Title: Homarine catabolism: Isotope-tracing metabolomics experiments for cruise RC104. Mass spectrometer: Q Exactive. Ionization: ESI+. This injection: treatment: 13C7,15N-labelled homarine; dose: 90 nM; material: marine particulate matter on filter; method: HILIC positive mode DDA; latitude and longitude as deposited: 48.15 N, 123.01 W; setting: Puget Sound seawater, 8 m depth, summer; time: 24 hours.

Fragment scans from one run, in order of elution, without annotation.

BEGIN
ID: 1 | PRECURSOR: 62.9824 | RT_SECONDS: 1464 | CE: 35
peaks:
#1 52.864 : 1
#2 53.369 : 1
#3 62.982 : 100
END

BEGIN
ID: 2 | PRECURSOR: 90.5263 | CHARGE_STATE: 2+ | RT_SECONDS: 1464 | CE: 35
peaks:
#1 52.761 : 2
#2 54.320 : 2
#3 55.055 : 5
#4 56.966 : 64
#5 58.505 : 6
#6 60.045 : 12
#7 64.174 : 2
#8 65.999 : 2
#9 66.822 : 3
#10 67.511 : 36
#11 69.617 : 2
#12 69.642 : 3
#13 70.066 : 3
#14 72.045 : 8
#15 72.081 : 100
#16 72.521 : 2
#17 73.040 : 3
#18 73.065 : 3
#19 73.085 : 10
#20 74.048 : 4
#21 74.976 : 3
#22 75.663 : 2
#23 76.516 : 27
#24 79.019 : 18
#25 85.521 : 10
#26 88.024 : 16
#27 100.152 : 3
#28 127.444 : 3
#29 156.732 : 3
#30 163.091 : 3
END

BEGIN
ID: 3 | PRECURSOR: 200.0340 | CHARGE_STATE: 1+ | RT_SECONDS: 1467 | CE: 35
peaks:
#1 63.990 : 30
#2 74.097 : 45
#3 75.100 : 45
#4 99.965 : 30
#5 99.971 : 43
#6 105.050 : 32
#7 117.982 : 47
#8 120.133 : 29
#9 132.966 : 63
#10 134.012 : 54
#11 135.992 : 100
#12 141.001 : 58
#13 145.820 : 31
#14 145.850 : 30
#15 150.977 : 96
#16 154.010 : 48
#17 159.061 : 59
#18 176.980 : 97
#19 176.989 : 59
#20 177.018 : 39
#21 177.026 : 78
#22 177.072 : 43
END

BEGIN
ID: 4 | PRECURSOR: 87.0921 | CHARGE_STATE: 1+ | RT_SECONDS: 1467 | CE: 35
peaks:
#1 53.039 : 2
#2 58.066 : 3
#3 59.061 : 1
#4 70.066 : 100
#5 87.092 : 26
END

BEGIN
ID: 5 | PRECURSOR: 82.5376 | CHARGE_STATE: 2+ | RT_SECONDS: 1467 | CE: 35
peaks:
#1 50.517 : 1
#2 62.025 : 5
#3 71.030 : 100
#4 71.530 : 9
#5 80.035 : 24
#6 80.535 : 3
#7 82.538 : 6
#8 100.025 : 8
#9 101.026 : 1
#10 118.035 : 6
END

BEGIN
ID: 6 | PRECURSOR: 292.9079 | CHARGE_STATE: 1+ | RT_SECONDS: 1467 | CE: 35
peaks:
#1 128.954 : 100
#2 226.936 : 10
#3 266.929 : 2
#4 292.908 : 22
END

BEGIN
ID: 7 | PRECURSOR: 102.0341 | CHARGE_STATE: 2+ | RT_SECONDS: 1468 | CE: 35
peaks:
#1 52.639 : 4
#2 54.733 : 3
#3 54.988 : 3
#4 56.050 : 5
#5 56.813 : 4
#6 56.966 : 30
#7 57.071 : 4
#8 58.066 : 16
#9 59.061 : 24
#10 60.045 : 8
#11 60.056 : 5
#12 60.064 : 4
#13 60.958 : 100
#14 67.511 : 17
#15 69.414 : 3
#16 72.464 : 4
#17 73.040 : 4
#18 74.061 : 33
#19 74.097 : 12
#20 76.516 : 8
#21 78.998 : 7
#22 79.018 : 50
#23 79.334 : 4
#24 85.029 : 5
#25 88.024 : 27
#26 97.008 : 81
#27 110.425 : 4
#28 120.024 : 18
#29 120.032 : 21
#30 120.498 : 4
#31 123.642 : 3
#32 127.213 : 4
#33 138.005 : 3
#34 147.603 : 3
#35 151.214 : 4
#36 189.106 : 3
END

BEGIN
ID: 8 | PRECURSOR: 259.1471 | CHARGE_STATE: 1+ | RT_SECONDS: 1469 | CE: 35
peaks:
#1 100.998 : 13
#2 158.957 : 22
#3 217.218 : 100
#4 249.112 : 14
END

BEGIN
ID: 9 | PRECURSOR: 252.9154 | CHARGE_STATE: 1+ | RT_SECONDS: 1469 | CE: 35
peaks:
#1 128.954 : 100
#2 200.957 : 1
#3 226.936 : 22
#4 234.917 : 2
END

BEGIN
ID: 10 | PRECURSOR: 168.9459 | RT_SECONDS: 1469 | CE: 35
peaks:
#1 62.982 : 1
#2 128.954 : 100
END

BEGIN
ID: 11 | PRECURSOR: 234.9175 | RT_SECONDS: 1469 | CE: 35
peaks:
#1 62.982 : 1
#2 128.954 : 100
#3 234.918 : 1
END

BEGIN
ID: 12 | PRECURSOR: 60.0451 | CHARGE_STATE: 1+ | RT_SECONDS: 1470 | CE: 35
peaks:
#1 60.045 : 100
END

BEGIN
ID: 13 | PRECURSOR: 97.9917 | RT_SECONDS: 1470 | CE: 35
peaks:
#1 56.966 : 100
#2 57.045 : 1
#3 74.976 : 1
#4 81.045 : 3
END

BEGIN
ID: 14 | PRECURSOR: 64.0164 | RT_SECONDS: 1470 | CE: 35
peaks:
#1 52.382 : 89
#2 53.993 : 81
#3 55.219 : 89
#4 55.260 : 100
#5 57.321 : 88
END

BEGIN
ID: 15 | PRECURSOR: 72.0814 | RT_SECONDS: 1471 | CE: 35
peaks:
#1 55.055 : 22
#2 56.050 : 1
#3 57.058 : 8
#4 72.081 : 100
END

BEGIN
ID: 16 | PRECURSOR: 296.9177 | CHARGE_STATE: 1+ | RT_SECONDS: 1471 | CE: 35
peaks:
#1 75.876 : 1
#2 86.913 : 1
#3 128.954 : 100
#4 202.921 : 1
#5 208.938 : 1
#6 208.986 : 1
#7 215.985 : 6
#8 215.998 : 4
#9 234.918 : 24
#10 244.285 : 1
#11 252.928 : 6
END

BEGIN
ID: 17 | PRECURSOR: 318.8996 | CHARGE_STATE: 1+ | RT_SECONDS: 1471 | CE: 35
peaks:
#1 128.954 : 100
#2 234.918 : 5
#3 274.910 : 26
#4 292.922 : 1
END

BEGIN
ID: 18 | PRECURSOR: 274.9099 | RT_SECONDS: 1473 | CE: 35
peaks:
#1 128.954 : 100
#2 234.918 : 5
#3 274.910 : 7
END

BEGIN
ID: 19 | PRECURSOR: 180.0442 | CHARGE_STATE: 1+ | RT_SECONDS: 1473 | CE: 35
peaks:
#1 56.906 : 2
#2 56.966 : 6
#3 57.071 : 6
#4 62.982 : 7
#5 97.992 : 13
#6 111.860 : 2
#7 116.002 : 29
#8 134.013 : 100
#9 136.950 : 5
#10 143.838 : 2
#11 152.023 : 26
#12 156.981 : 6
#13 157.028 : 7
#14 161.999 : 3
#15 174.991 : 8
END

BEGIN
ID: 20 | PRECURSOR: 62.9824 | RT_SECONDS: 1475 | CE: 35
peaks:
#1 50.060 : 1
#2 51.077 : 1
#3 51.351 : 1
#4 62.982 : 100
END

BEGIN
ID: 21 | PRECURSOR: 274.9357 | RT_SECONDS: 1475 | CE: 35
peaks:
#1 128.954 : 100
#2 234.918 : 5
END

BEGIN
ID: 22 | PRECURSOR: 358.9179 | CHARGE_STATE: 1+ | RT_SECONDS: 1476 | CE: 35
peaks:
#1 128.954 : 100
#2 234.918 : 1
#3 292.908 : 1
#4 332.900 : 2
#5 340.882 : 3
END

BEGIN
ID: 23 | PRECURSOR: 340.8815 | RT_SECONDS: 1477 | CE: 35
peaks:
#1 128.954 : 100
#2 234.918 : 8
#3 252.928 : 2
#4 340.882 : 12
END

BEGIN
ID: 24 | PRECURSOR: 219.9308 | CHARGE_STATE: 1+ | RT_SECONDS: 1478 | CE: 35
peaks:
#1 59.898 : 6
#2 62.983 : 14
#3 95.050 : 17
#4 96.053 : 15
#5 101.068 : 7
#6 120.973 : 11
#7 126.895 : 7
#8 141.001 : 15
#9 142.004 : 10
#10 161.095 : 7
#11 178.963 : 33
#12 192.174 : 7
#13 196.973 : 100
END

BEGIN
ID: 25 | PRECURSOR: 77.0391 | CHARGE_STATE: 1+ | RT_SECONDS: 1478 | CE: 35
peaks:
#1 50.016 : 24
#2 51.024 : 100
#3 51.316 : 5
#4 53.039 : 14
#5 55.162 : 5
#6 57.189 : 5
#7 59.247 : 5
#8 59.427 : 5
#9 61.701 : 5
#10 68.873 : 6
#11 77.039 : 95
END

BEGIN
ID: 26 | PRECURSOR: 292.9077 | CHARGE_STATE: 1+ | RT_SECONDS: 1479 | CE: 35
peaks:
#1 128.954 : 100
#2 226.936 : 9
#3 252.916 : 1
#4 266.929 : 2
#5 292.908 : 24
END

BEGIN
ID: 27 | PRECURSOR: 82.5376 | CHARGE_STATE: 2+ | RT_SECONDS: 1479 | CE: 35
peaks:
#1 59.522 : 1
#2 62.024 : 4
#3 71.030 : 100
#4 71.530 : 9
#5 80.035 : 22
#6 80.535 : 1
#7 82.538 : 6
#8 100.025 : 6
#9 118.035 : 4
END

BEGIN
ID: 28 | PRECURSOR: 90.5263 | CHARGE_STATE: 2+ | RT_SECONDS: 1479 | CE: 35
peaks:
#1 53.672 : 2
#2 54.969 : 2
#3 56.966 : 58
#4 59.155 : 2
#5 60.045 : 11
#6 61.876 : 2
#7 62.043 : 3
#8 64.243 : 2
#9 67.511 : 28
#10 70.066 : 6
#11 72.045 : 8
#12 72.081 : 100
#13 73.040 : 3
#14 73.085 : 10
#15 76.516 : 28
#16 78.695 : 2
#17 79.018 : 21
#18 85.521 : 6
#19 88.024 : 14
#20 98.971 : 3
#21 103.625 : 3
#22 119.714 : 2
#23 123.330 : 2
#24 125.530 : 2
#25 159.111 : 3
#26 162.945 : 2
END

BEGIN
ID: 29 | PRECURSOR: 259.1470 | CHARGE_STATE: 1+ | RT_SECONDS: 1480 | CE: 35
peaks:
#1 58.015 : 14
#2 69.976 : 20
#3 72.988 : 19
#4 73.019 : 18
#5 73.021 : 15
#6 74.002 : 14
#7 98.978 : 16
#8 166.964 : 14
#9 171.815 : 16
#10 183.830 : 16
#11 217.214 : 100
END

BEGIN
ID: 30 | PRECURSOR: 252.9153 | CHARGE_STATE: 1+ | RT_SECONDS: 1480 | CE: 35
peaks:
#1 128.954 : 100
#2 226.936 : 16
#3 234.918 : 3
END
